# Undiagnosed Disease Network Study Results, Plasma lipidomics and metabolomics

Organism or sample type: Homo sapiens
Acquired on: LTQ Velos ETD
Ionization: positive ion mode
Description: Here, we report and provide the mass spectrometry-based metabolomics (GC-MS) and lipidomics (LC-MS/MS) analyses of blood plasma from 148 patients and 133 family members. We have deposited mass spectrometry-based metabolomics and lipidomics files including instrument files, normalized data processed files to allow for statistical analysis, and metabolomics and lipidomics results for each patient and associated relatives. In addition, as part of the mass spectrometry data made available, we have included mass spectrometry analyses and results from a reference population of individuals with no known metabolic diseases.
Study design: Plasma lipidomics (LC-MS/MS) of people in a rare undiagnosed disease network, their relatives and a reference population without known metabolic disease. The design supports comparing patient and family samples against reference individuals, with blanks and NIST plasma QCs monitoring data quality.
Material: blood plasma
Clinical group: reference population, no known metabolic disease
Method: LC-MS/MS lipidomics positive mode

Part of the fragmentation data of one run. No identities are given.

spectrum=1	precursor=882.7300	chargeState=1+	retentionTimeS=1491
184.0703:1.00
185.0709:0.11
597.5877:0.04
598.5968:0.10
599.5978:0.15
600.6437:0.07
822.7813:0.10
823.7636:0.13
863.9283:0.13
864.8817:0.08
$$$$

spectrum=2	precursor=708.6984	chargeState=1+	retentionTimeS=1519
311.3649:0.06
409.3429:0.05
411.3165:0.08
451.3694:0.03
452.4317:0.06
463.3373:0.04
521.4813:0.04
578.2881:0.04
592.6901:0.03
620.3519:0.03
632.7321:0.55
634.5674:0.03
647.6188:0.05
648.5050:0.06
649.5011:0.06
650.6751:1.00
651.7646:0.03
652.4529:0.03
662.7682:0.06
663.5968:0.32
672.7678:0.06
673.5526:0.10
689.8392:0.10
690.6967:0.66
691.6028:0.23
$$$$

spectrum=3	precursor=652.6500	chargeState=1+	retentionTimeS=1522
266.2853:0.06
280.3007:0.12
284.2959:0.11
297.2799:0.08
298.3115:0.23
311.2953:0.10
316.3224:0.05
354.3743:0.12
368.3899:0.05
616.6419:0.07
634.6513:1.00
$$$$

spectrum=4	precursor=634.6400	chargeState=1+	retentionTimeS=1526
95.0857:0.04
252.2697:0.10
253.2729:0.12
264.2694:0.88
265.2727:1.00
266.2746:0.23
282.2800:0.22
283.2834:0.26
284.2964:0.10
298.3119:0.05
354.3745:0.09
368.3902:0.21
369.3941:0.04
615.6299:0.06
616.6388:0.16
$$$$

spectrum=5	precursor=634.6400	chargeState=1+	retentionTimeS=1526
264.2884:0.31
265.2863:0.42
266.2674:0.17
282.2686:0.04
283.2875:0.04
368.3990:0.04
369.4397:0.04
603.6828:0.05
604.6809:0.13
614.8879:0.03
615.7468:0.30
616.6628:1.00
617.3836:0.13
$$$$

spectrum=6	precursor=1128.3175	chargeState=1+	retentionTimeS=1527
147.0661:0.14
149.0454:0.84
167.0560:0.13
207.0330:0.17
221.0852:1.00
222.0854:0.24
225.0438:0.72
226.0437:0.12
239.0958:0.40
267.0002:0.15
281.0520:0.83
282.0525:0.23
285.0104:0.47
286.0113:0.12
299.0627:0.76
300.0633:0.22
341.0191:0.76
342.0191:0.27
344.9773:0.17
355.0712:0.93
356.0716:0.42
359.0295:0.63
360.0294:0.24
400.9862:0.19
401.9871:0.12
415.0386:0.26
416.0399:0.14
429.0909:0.17
$$$$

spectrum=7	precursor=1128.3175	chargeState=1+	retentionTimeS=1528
147.0662:0.14
149.0455:0.67
167.0559:0.10
207.0332:0.16
209.0128:0.07
221.0854:0.93
225.0440:0.63
239.0959:0.33
267.0003:0.19
268.9790:0.03
281.0522:0.81
283.0311:0.04
285.0107:0.44
295.1041:0.04
299.0629:0.64
324.9876:0.05
326.9674:0.09
341.0193:0.76
344.9780:0.18
355.0715:1.00
359.0300:0.69
400.9865:0.23
415.0384:0.29
418.9973:0.08
429.0908:0.20
460.9535:0.03
475.0045:0.06
$$$$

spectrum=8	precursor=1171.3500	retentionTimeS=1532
603.5250:0.22
649.4378:0.17
665.4818:0.22
744.9329:0.22
855.8015:0.19
898.0789:0.33
914.7192:0.26
938.1949:0.19
967.4124:0.22
978.2914:0.17
981.2082:0.30
985.4837:0.28
986.7341:0.17
1068.9303:0.19
1071.5421:0.18
1079.2211:0.19
1086.5720:0.37
1102.8667:0.18
1111.1677:0.33
1113.0236:0.24
1114.9200:0.31
1124.8357:0.39
1128.1263:0.27
1129.0836:0.18
1134.9478:0.22
1143.0737:0.19
1153.0557:1.00
1154.0472:0.85
$$$$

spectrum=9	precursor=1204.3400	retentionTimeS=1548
267.0038:0.11
269.0000:0.07
281.0667:0.50
282.0838:0.15
283.0000:0.15
285.0751:0.06
294.9985:0.05
299.0759:0.17
325.0350:0.12
326.0698:0.05
326.9471:0.08
341.0149:0.41
342.0290:0.18
342.9885:0.13
355.1338:0.76
356.1740:0.33
357.1071:0.21
359.0786:0.08
415.1719:0.05
429.0770:1.00
430.0902:0.50
431.1641:0.44
503.1479:0.59
504.1878:0.31
505.1899:0.27
1171.2761:0.06
1186.0885:0.10
1187.3164:0.28
$$$$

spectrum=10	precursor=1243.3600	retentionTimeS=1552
271.1244:0.03
703.2776:0.03
796.7585:0.03
985.8962:0.03
1081.2898:0.04
1111.1462:0.07
1112.0757:0.07
1127.5800:0.05
1158.6022:0.03
1183.0718:0.20
1184.0779:0.09
1184.8469:0.04
1186.0282:0.05
1197.1492:0.04
1199.9163:0.05
1201.5881:0.05
1207.9636:0.06
1225.0905:1.00
1226.0159:0.62
1226.8069:0.04
1234.7103:0.03
$$$$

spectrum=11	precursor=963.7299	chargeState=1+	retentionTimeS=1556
291.2222:0.23
347.2485:0.15
655.5391:1.00
945.7968:0.27
946.8232:0.05
$$$$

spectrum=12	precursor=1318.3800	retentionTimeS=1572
776.5917:0.09
877.3790:0.09
881.6513:0.10
1032.7410:0.10
1035.0215:0.12
1054.8582:0.10
1061.8899:0.10
1094.2482:0.16
1103.3621:0.09
1118.4443:0.09
1144.2789:0.09
1185.9008:0.35
1191.1992:0.09
1230.5110:0.10
1256.1671:0.27
1258.0382:0.25
1258.9907:0.24
1260.0713:0.17
1260.7827:0.20
1264.3081:0.09
1268.7617:0.09
1274.1230:0.12
1275.9391:0.13
1280.3805:0.22
1282.1091:0.30
1300.2224:1.00
1301.1595:0.39
1302.1899:0.12
$$$$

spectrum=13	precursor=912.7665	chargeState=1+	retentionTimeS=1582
599.6136:0.03
601.5662:1.00
602.1906:0.03
603.6040:0.05
613.5531:0.05
615.5884:0.03
877.8033:0.06
895.7787:0.72
$$$$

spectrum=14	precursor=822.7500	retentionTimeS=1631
521.5107:0.34
522.5068:0.99
523.4868:1.00
524.4989:0.28
525.4993:0.24
547.5190:0.09
548.5613:0.36
549.5445:0.43
550.5358:0.19
551.5463:0.22
575.5976:0.07
576.6046:0.26
577.5771:0.36
578.5783:0.09
579.5688:0.13
603.6313:0.06
604.6384:0.24
605.6394:0.39
787.7758:0.03
805.7532:0.47
$$$$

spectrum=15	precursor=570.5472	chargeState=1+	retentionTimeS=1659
121.0684:0.04
135.0839:0.10
137.0944:0.04
149.1214:0.06
151.1674:0.03
225.2255:0.48
254.2908:0.25
271.3200:0.10
272.3094:1.00
299.2611:0.19
496.5730:0.11
553.5477:0.03
$$$$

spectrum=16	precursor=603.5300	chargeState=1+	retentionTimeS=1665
135.1403:0.14
149.1714:0.13
163.1926:0.08
175.1880:0.05
177.2263:0.05
245.2562:0.08
246.2599:0.08
247.2672:0.23
248.2853:0.05
263.3157:0.20
264.3134:0.19
265.2854:1.00
266.2699:0.20
319.3335:0.30
320.3203:0.38
321.3128:0.23
322.2878:0.06
337.3434:0.06
338.3617:0.06
339.3478:0.28
340.3443:0.11
510.5490:0.09
511.5241:0.04
528.5704:0.27
529.5573:0.19
546.5557:0.30
547.5594:0.11
584.5923:0.09
$$$$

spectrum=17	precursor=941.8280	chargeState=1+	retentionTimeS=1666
565.6077:0.04
576.6534:0.05
590.4736:0.07
591.6326:0.06
592.5425:0.09
593.7075:0.06
603.7106:0.05
619.6038:0.05
632.7930:0.05
640.6680:0.12
641.6703:0.07
644.6992:0.04
652.6814:0.07
653.6491:0.09
654.6573:0.09
655.6483:0.07
658.7153:0.04
659.7736:0.07
667.4407:0.04
670.7066:0.04
881.1128:0.04
881.8566:0.08
906.1397:0.05
906.9611:0.04
922.9888:0.17
923.9426:0.65
924.9433:0.36
941.8211:1.00
$$$$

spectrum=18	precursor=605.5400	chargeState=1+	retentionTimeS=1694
137.1709:0.03
247.3095:0.24
248.2938:0.22
265.3325:1.00
266.2662:0.86
267.2786:0.10
319.3341:0.03
320.2705:0.03
321.3416:0.17
322.3012:0.18
323.3520:0.05
339.3386:0.19
340.3123:0.25
341.3123:0.06
512.5401:0.03
529.6812:0.03
530.5436:0.26
531.4891:0.07
548.5459:0.06
$$$$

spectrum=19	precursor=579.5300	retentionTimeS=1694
123.1432:0.08
135.1508:0.14
136.1695:0.06
149.1943:0.10
151.1919:0.10
221.2448:0.05
240.2882:0.40
247.3080:0.24
248.3004:0.22
265.3089:1.00
266.2681:0.95
267.2880:0.08
313.3066:0.16
314.3131:0.19
321.3125:0.17
322.3124:0.20
504.5150:0.19
$$$$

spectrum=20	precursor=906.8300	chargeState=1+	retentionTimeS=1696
137.9236:0.16
164.8225:0.18
168.0538:0.17
202.9048:0.20
222.8275:0.18
223.8523:0.20
226.8672:0.17
241.1024:0.19
264.0897:0.26
446.4195:0.22
603.5356:1.00
625.5179:0.65
658.2341:0.20
680.6160:0.19
$$$$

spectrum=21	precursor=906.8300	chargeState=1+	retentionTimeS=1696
603.6274:0.10
604.7311:0.07
605.6033:0.12
606.6531:0.13
607.6812:0.09
623.5941:0.24
625.6002:1.00
627.5977:0.18
651.7605:0.03
890.0642:0.07
$$$$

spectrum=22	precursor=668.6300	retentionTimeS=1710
283.2873:0.28
311.3274:0.40
312.2804:0.05
369.3593:0.47
370.3876:1.00
371.4088:0.73
650.7510:0.22
651.7084:0.15
$$$$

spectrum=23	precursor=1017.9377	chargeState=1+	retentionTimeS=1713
369.3299:1.00
493.4455:0.09
565.4628:0.07
647.6335:0.25
649.6025:0.57
661.6103:0.03
729.6962:0.04
737.7258:0.03
1017.9280:0.08
$$$$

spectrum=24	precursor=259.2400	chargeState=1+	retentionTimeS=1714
81.0769:0.10
93.0592:0.03
95.0796:0.18
105.0604:0.06
107.0774:0.12
109.0686:0.15
119.0720:0.17
121.0981:0.13
123.1200:0.09
133.1086:0.41
135.1564:0.14
137.1736:0.06
147.1089:0.74
148.1024:0.04
149.0870:0.28
151.1374:0.10
161.1359:0.37
162.1085:0.04
163.1480:0.26
165.1722:0.10
175.1248:0.42
176.1255:0.06
177.1739:0.21
189.1582:0.39
203.1869:1.00
217.1642:0.16
231.2646:0.16
$$$$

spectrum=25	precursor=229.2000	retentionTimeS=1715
93.0690:0.07
105.1111:0.06
107.1002:0.12
119.1487:0.33
121.0961:0.38
131.1541:0.08
133.0655:0.67
135.1104:0.52
145.1826:0.21
147.1145:1.00
149.1309:0.13
159.1208:0.51
173.1388:0.91
187.1380:0.53
201.1637:0.67
211.2415:0.04
$$$$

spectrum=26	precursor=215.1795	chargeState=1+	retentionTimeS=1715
81.1008:0.10
107.0959:0.21
121.0584:0.46
131.0799:0.19
133.0715:0.95
135.1483:0.27
145.0699:0.61
147.1476:0.30
149.1819:0.04
159.1874:1.00
187.1653:0.96
$$$$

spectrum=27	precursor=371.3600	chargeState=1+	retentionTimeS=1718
135.1769:0.30
136.1101:0.25
147.1218:0.36
148.1139:0.29
149.1155:0.29
150.1461:0.24
161.1558:0.37
162.1774:0.35
176.1634:0.36
189.1560:0.25
190.1979:0.36
203.1882:0.25
204.2249:0.37
216.1526:0.48
217.1815:0.26
230.1756:0.28
234.2736:0.36
243.2081:0.46
244.2327:1.00
245.2139:0.34
248.2645:0.25
258.2025:0.60
259.2384:0.43
260.2543:0.63
261.2138:0.29
274.2553:0.43
288.2843:0.44
289.2841:0.27
$$$$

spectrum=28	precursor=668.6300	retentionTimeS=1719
283.2308:0.37
311.3047:0.40
369.3420:0.30
370.3403:1.00
371.3737:0.78
650.6591:0.18
651.6407:0.13
$$$$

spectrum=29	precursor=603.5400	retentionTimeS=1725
135.0916:0.10
149.0890:0.08
151.1543:0.04
163.1258:0.04
165.1608:0.03
247.2602:0.23
265.2479:1.00
321.2926:0.19
339.2837:0.30
529.4962:0.17
547.6245:0.04
$$$$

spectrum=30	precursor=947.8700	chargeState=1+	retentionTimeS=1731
124.8442:0.88
322.7564:0.63
527.9348:0.86
534.1027:0.58
586.4229:0.61
627.6399:0.63
632.2578:0.59
657.7243:0.73
665.5452:1.00
913.4905:0.69
$$$$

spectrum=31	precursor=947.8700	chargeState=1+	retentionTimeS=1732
563.7253:0.34
579.6157:0.31
591.7474:0.34
604.6678:0.38
605.7116:0.31
623.6741:0.39
624.7060:0.21
625.6177:0.20
641.7038:0.21
643.7604:0.22
645.7735:0.27
646.6463:0.30
647.8054:0.65
648.8995:0.45
649.7773:0.32
650.8788:0.24
663.7914:0.46
664.6711:0.25
665.6406:1.00
666.7225:0.38
667.6859:0.68
668.6658:0.20
859.7711:0.21
887.6118:0.60
911.1581:0.27
929.4819:0.68
930.1342:0.59
930.8820:0.71
$$$$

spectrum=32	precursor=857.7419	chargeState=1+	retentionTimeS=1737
97.1012:0.03
151.0759:0.14
165.0915:1.00
175.0759:0.29
177.0916:0.15
179.1073:0.44
189.0915:0.09
191.1073:0.07
203.1073:0.04
205.1232:0.08
217.1229:0.04
219.1387:0.07
245.1542:0.03
325.1446:0.03
415.3585:0.04
441.3744:0.56
443.3897:0.17
551.5053:0.13
573.4872:0.11
579.5363:0.19
591.4427:0.12
601.5187:0.17
$$$$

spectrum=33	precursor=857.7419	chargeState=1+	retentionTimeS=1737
415.3965:0.04
417.3809:0.03
429.4331:0.03
441.4409:1.00
443.4302:0.19
573.5642:0.18
579.5640:0.05
591.5132:0.79
593.5367:0.10
601.6007:0.28
$$$$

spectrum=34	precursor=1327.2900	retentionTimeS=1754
634.5748:0.16
693.5051:0.58
712.5428:0.09
760.6984:0.11
808.9286:0.25
843.7745:0.20
884.8519:0.08
1013.7543:0.52
1028.8531:0.30
1071.2487:0.15
1134.0780:0.19
1197.6543:0.45
1207.1655:0.36
1226.2847:0.20
1242.4160:0.30
1263.9132:0.85
1267.1974:0.61
1267.9462:0.76
1268.6650:0.10
1269.8861:0.49
1271.0369:0.23
1276.9659:0.35
1280.1823:0.40
1282.6470:0.36
1297.1484:0.28
1298.6573:0.77
1309.2332:1.00
1311.2222:0.12
$$$$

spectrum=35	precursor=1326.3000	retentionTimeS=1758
430.2958:0.10
459.4190:0.04
473.1458:0.08
551.6960:0.12
673.8455:0.41
674.7303:1.00
675.8377:0.48
689.4918:0.07
709.7341:0.20
901.5562:0.10
904.6494:0.04
942.7983:0.06
1025.4843:0.20
1038.0907:0.13
1124.1416:0.29
1229.3134:0.37
1266.4723:0.25
1267.1654:0.20
1267.8071:0.28
1269.0192:0.10
1281.3162:0.42
1285.1132:0.14
1287.7151:0.20
1296.4470:0.19
1309.0707:0.15
1314.0814:0.12
$$$$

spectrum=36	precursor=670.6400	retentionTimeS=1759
283.2648:0.17
303.2064:0.06
311.3593:0.14
313.2814:0.06
326.3423:0.03
369.4408:0.14
370.4453:0.25
397.3930:0.09
473.3701:0.04
503.4488:0.04
523.8116:0.04
532.2698:0.07
541.4774:0.03
553.3599:0.04
583.5773:0.07
595.5787:0.03
597.5121:0.03
610.6400:0.10
612.4191:0.07
613.1556:0.04
625.5284:0.04
634.8879:0.12
642.5888:0.05
652.0843:0.03
652.6929:0.60
653.6184:0.38
654.4155:0.04
670.6407:1.00
$$$$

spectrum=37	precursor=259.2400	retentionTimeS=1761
81.1154:0.09
93.0381:0.03
95.1024:0.20
105.0638:0.06
107.1313:0.12
109.0618:0.17
119.0416:0.16
121.0979:0.11
123.0630:0.10
133.0712:0.39
135.0941:0.14
137.1523:0.07
147.0974:0.80
148.1228:0.05
149.0985:0.32
151.1332:0.09
161.1263:0.31
162.0859:0.03
163.1775:0.27
175.1125:0.39
176.2187:0.06
177.1688:0.22
189.1668:0.45
203.1316:1.00
217.1649:0.16
231.2305:0.15
241.2127:0.04
$$$$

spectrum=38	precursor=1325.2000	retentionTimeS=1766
505.5882:0.36
591.5106:0.33
673.8184:0.84
674.7384:0.81
787.3129:0.47
808.7748:0.37
881.6996:0.30
924.9429:0.28
935.6136:0.26
980.5634:0.31
989.3173:0.25
1012.8603:0.70
1051.9360:0.59
1052.9666:0.27
1107.2048:0.40
1111.0990:0.26
1135.2899:0.20
1136.4041:0.36
1150.1960:0.23
1240.4449:0.30
1265.8794:0.76
1270.6348:0.25
1281.5819:0.37
1283.6172:0.22
1295.4052:0.93
1297.1470:0.60
1307.3384:1.00
1313.4003:0.41
$$$$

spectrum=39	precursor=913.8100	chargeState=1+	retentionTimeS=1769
599.5901:0.03
600.6182:0.06
605.6427:0.05
606.6617:0.10
608.6646:0.05
627.7316:0.48
628.6482:1.00
629.5899:0.27
630.5785:0.42
655.6446:0.03
656.6545:0.08
$$$$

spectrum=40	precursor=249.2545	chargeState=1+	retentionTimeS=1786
118.1529:0.33
132.1542:1.00
231.1699:0.10
$$$$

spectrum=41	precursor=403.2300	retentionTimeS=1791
283.3022:1.00
284.2804:0.24
329.1205:0.18
343.0920:0.03
384.3081:0.04
385.3229:0.08
$$$$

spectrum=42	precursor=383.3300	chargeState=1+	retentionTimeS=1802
109.0512:0.02
123.0857:0.02
137.0674:0.02
157.2021:0.02
163.1323:0.03
183.1743:0.02
209.0868:0.02
213.1704:0.02
225.1830:0.02
239.2796:0.03
247.2204:0.04
251.1063:0.02
253.1759:0.05
267.1418:0.02
271.2401:0.02
281.2591:0.01
295.2001:0.04
301.2389:0.03
309.2574:0.02
323.2338:0.09
325.2121:0.04
327.1095:0.07
337.1422:0.03
339.1319:0.02
347.2424:0.03
365.2677:0.31
366.2004:0.02
383.3346:1.00
$$$$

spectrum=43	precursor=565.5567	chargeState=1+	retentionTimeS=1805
253.2305:0.12
267.2605:0.10
281.2953:0.31
297.3230:0.09
299.2721:0.07
307.2277:0.07
309.3587:0.45
310.3098:0.08
327.3675:0.11
377.3691:0.08
427.3965:0.11
435.3181:0.11
451.2745:0.09
465.1621:0.07
477.3095:0.10
480.2753:0.09
481.2863:0.08
491.2714:0.09
505.3047:0.38
506.3669:0.10
507.2952:0.26
519.4091:0.07
521.3632:0.10
529.4012:0.07
530.2745:0.17
547.3469:0.63
548.4080:1.00
557.0926:0.11
$$$$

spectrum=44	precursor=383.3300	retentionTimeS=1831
123.1618:0.09
137.1420:0.07
157.1189:0.07
163.2127:0.07
195.1044:0.05
197.1803:0.05
211.2155:0.05
225.1027:0.05
237.1460:0.05
239.2752:0.07
243.2806:0.05
247.2101:0.09
251.2154:0.06
253.1619:0.14
271.1986:0.07
281.1638:0.04
295.2308:0.12
301.2298:0.07
309.1641:0.06
323.2479:0.21
324.3932:0.05
325.1933:0.09
327.0877:0.20
337.3080:0.06
341.3635:0.06
347.1974:0.05
365.2343:1.00
366.1524:0.08
$$$$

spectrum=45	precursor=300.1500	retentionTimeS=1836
122.9626:0.04
137.1350:0.06
140.0808:0.03
142.9773:0.06
181.1361:0.03
199.0714:0.53
200.0534:0.27
211.1423:0.03
215.0240:0.04
226.2169:0.09
240.1843:0.32
241.1203:0.05
242.0832:0.06
255.1431:0.04
256.1629:0.06
257.1102:0.06
258.2982:0.10
259.1429:0.05
264.2072:0.11
265.2193:0.04
272.2172:0.05
282.1903:0.74
283.1291:1.00
$$$$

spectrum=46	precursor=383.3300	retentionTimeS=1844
123.0860:0.02
137.0888:0.02
157.1138:0.04
209.2277:0.01
213.2370:0.02
225.0735:0.02
237.1448:0.02
239.1633:0.02
247.2156:0.04
251.0743:0.02
253.1353:0.05
267.1781:0.02
269.1927:0.02
281.2254:0.02
295.1353:0.05
301.2395:0.03
309.2458:0.02
323.1888:0.07
324.2570:0.02
325.1933:0.03
327.1030:0.05
337.3329:0.02
339.2342:0.02
341.3120:0.02
347.2064:0.02
365.2590:0.28
366.2425:0.02
383.3346:1.00
$$$$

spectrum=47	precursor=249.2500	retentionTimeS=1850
118.1495:0.26
132.1487:1.00
231.1622:0.11
$$$$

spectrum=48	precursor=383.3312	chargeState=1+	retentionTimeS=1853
123.0861:0.08
137.0335:0.09
157.1285:0.13
163.0997:0.14
211.1967:0.06
213.2235:0.06
223.0854:0.07
225.1589:0.06
239.2195:0.06
247.2344:0.13
251.1080:0.07
253.1914:0.20
257.2178:0.06
271.1879:0.06
281.2114:0.08
295.2415:0.20
301.2974:0.08
309.3022:0.08
323.2993:0.32
324.2458:0.07
325.1778:0.11
327.2076:0.26
337.2818:0.08
339.0735:0.06
347.1538:0.09
355.4289:0.07
365.2682:1.00
366.2563:0.11
$$$$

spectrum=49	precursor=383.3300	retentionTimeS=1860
123.0241:0.06
137.1153:0.08
157.1499:0.08
163.1367:0.10
183.1616:0.07
193.1759:0.06
211.2168:0.05
225.1131:0.06
239.0718:0.06
253.1421:0.15
267.0972:0.06
269.2229:0.05
271.2116:0.07
285.2995:0.05
295.1487:0.16
301.1987:0.09
309.2371:0.07
323.2174:0.24
324.3537:0.06
325.1391:0.09
327.1188:0.23
337.1555:0.06
339.2457:0.06
341.2741:0.05
347.3456:0.07
355.3741:0.05
365.2574:1.00
366.2357:0.09
$$$$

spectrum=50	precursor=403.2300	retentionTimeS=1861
283.3236:1.00
284.3212:0.29
329.1837:0.29
343.1988:0.05
361.2072:0.03
384.3341:0.05
385.3318:0.13
$$$$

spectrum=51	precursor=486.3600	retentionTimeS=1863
118.9364:0.66
132.9873:0.57
187.1321:0.56
253.8553:0.52
265.1397:0.78
283.2639:1.00
343.1275:0.84
352.4187:0.58
389.8207:0.55
395.1603:0.53
426.1276:0.63
$$$$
